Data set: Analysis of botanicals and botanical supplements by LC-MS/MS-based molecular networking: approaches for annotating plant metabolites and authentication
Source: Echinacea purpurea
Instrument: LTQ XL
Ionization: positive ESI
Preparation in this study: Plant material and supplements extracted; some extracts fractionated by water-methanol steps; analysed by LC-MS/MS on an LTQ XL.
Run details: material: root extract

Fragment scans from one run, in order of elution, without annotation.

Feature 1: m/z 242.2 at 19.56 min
M/Z	Int.
128.0	10
142.1	4
143.1	6
158.1	10
164.0	10
168.9	4
171.0	10
172.0	13
186.0	100
199.1	4
214.1	6
224.0	6

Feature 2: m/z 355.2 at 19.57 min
M/Z	Int.
104.8	10
215.1	28
232.9	16
266.9	100
281.3	7
282.3	7
285.0	10
295.1	13
309.2	11
313.1	7
319.1	11
323.1	24
337.2	85
339.1	8

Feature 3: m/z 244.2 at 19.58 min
M/Z	Int.
90.9	26
104.9	28
116.8	100
128.9	46
131.0	67
132.0	37
143.0	50
145.0	88
146.0	41
157.0	30
171.0	33
174.0	87
202.1	34
216.1	42

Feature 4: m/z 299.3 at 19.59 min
M/Z	Int.
98.9	20
225.1	13
238.2	26
243.0	15
253.0	18
254.3	40
255.2	10
257.1	17
263.2	11
268.2	93
271.1	49
281.1	100
282.3	46
299.1	20

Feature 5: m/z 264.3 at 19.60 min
M/Z	Int.
82.8	11
106.9	15
109.0	14
120.9	13
131.0	9
134.9	10
144.9	16
146.9	16
149.1	12
162.9	17
173.0	17
190.9	100
194.2	12
246.2	72

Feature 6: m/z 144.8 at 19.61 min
M/Z	Int.
103.7	100
115.0	4
117.0	40
126.9	5
128.0	4
129.1	7
130.0	4
145.0	27

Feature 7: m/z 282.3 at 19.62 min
M/Z	Int.
121.1	19
145.0	22
166.1	100
167.9	17
169.1	17
170.0	29
208.1	17
226.0	16
236.1	19
246.2	17
248.1	16
264.1	45
265.3	16
267.0	16

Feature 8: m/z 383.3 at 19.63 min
M/Z	Int.
253.1	32
266.2	20
284.2	30
291.2	38
310.2	51
319.1	21
323.1	69
325.2	35
337.0	35
347.4	27
351.3	100
355.2	34
365.2	97
368.2	63

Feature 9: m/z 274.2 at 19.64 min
M/Z	Int.
128.0	7
131.0	12
143.0	8
145.0	5
158.9	7
173.1	9
175.0	28
185.9	6
187.0	10
201.1	10
228.1	9
244.1	79
246.1	6
256.1	100

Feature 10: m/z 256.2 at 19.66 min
M/Z	Int.
115.0	12
126.9	12
127.8	100
141.1	34
143.0	78
158.0	24
169.0	44
171.9	12
186.0	68
196.0	17
200.0	14
202.1	14
228.2	44
238.1	32

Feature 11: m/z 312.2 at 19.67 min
M/Z	Int.
196.9	36
198.0	15
222.1	18
251.0	16
256.2	28
266.1	24
268.2	18
270.1	15
271.1	58
276.2	15
284.2	24
288.9	13
294.2	100
295.2	24

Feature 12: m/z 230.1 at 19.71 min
M/Z	Int.
90.9	78
103.0	6
114.9	10
115.9	30
127.9	7
128.9	72
130.9	100
146.0	15
146.9	7
155.9	11
157.0	29
174.1	35
202.2	9
212.1	5

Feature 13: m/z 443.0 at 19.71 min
M/Z	Int.
255.0	29
264.2	26
273.1	21
303.2	22
327.2	23
341.2	49
342.2	26
344.2	23
369.2	89
370.0	39
397.3	25
414.2	23
424.2	66
425.4	100

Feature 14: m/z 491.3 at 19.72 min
M/Z	Int.
273.1	58
289.1	37
291.1	39
299.2	48
301.1	52
317.2	67
327.1	42
345.1	70
372.2	44
390.3	56
400.2	40
418.2	100
435.2	49
473.3	45

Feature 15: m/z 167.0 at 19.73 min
M/Z	Int.
56.9	26
67.9	27
99.9	11
107.0	29
108.9	25
110.9	27
120.9	33
123.0	33
125.0	26
125.9	12
138.9	47
149.0	100
152.0	60
167.0	9

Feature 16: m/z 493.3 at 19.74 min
M/Z	Int.
259.0	7
261.0	12
263.2	8
273.1	9
275.2	8
283.1	7
301.1	16
311.1	8
329.2	15
374.3	8
402.2	21
419.2	8
457.3	8
475.2	100

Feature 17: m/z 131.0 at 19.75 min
M/Z	Int.
73.9	11
74.9	9
84.8	14
88.8	6
90.8	99
97.0	6
102.8	100
113.0	20
113.9	8
115.9	13
131.0	76

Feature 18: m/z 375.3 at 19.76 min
M/Z	Int.
133.0	9
168.0	15
182.0	19
237.2	23
255.2	100
260.3	9
274.4	16
276.2	8
288.3	10
301.2	53
302.1	47
314.3	8
319.1	9
357.3	47

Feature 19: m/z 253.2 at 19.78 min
M/Z	Int.
123.0	11
153.0	9
175.0	13
177.0	12
179.0	10
193.1	18
195.1	29
207.0	23
209.5	26
212.0	11
216.5	15
217.1	24
221.1	9
235.1	100

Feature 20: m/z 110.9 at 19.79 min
M/Z	Int.
68.9	53
82.9	31
90.3	100
92.9	21
95.9	5
99.3	14
110.9	19

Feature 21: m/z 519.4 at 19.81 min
M/Z	Int.
273.2	15
299.1	16
301.2	18
327.0	22
345.2	15
372.2	41
373.1	31
390.3	17
428.3	21
445.2	39
446.2	100
463.3	50
491.4	42
501.4	82

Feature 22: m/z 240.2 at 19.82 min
M/Z	Int.
80.9	20
82.9	18
84.9	10
94.9	100
96.9	17
108.9	81
122.9	22
182.2	14
183.0	89
184.1	14
198.9	30
212.1	8
222.1	28
240.2	47

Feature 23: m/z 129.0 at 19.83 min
M/Z	Int.
83.0	29
101.0	4
110.9	95
128.9	100

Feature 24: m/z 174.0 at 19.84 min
M/Z	Int.
90.9	45
105.0	9
115.0	9
115.9	17
117.9	10
129.0	100
130.9	75
131.9	27
132.9	15
145.9	52
147.0	43
156.0	22
157.0	29
174.0	18

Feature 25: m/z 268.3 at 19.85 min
M/Z	Int.
80.8	30
94.9	55
109.0	36
110.9	12
123.0	23
136.9	21
148.9	24
195.2	10
208.9	11
211.0	35
227.0	13
240.1	14
250.1	100
268.2	36

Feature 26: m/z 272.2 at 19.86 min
M/Z	Int.
127.9	20
129.0	24
131.0	19
152.9	69
153.9	29
154.9	18
157.0	21
171.0	52
173.0	38
181.0	21
199.0	100
240.2	15
244.1	22
254.1	38

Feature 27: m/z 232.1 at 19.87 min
M/Z	Int.
90.9	64
91.9	73
92.9	22
116.0	25
116.9	29
128.9	44
129.9	63
130.9	100
131.9	90
133.0	78
158.0	26
159.0	31
175.0	33
176.0	41

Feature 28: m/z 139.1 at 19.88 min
M/Z	Int.
68.8	6
82.9	11
93.0	15
94.9	10
95.9	15
96.9	41
97.9	6
111.0	25
120.9	100
138.9	23

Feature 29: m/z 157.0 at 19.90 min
M/Z	Int.
115.0	4
126.9	36
127.9	100
128.9	72
138.9	7
157.0	7

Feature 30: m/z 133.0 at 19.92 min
M/Z	Int.
88.9	9
90.9	22
91.8	4
93.0	5
104.9	100
118.0	5
133.0	51
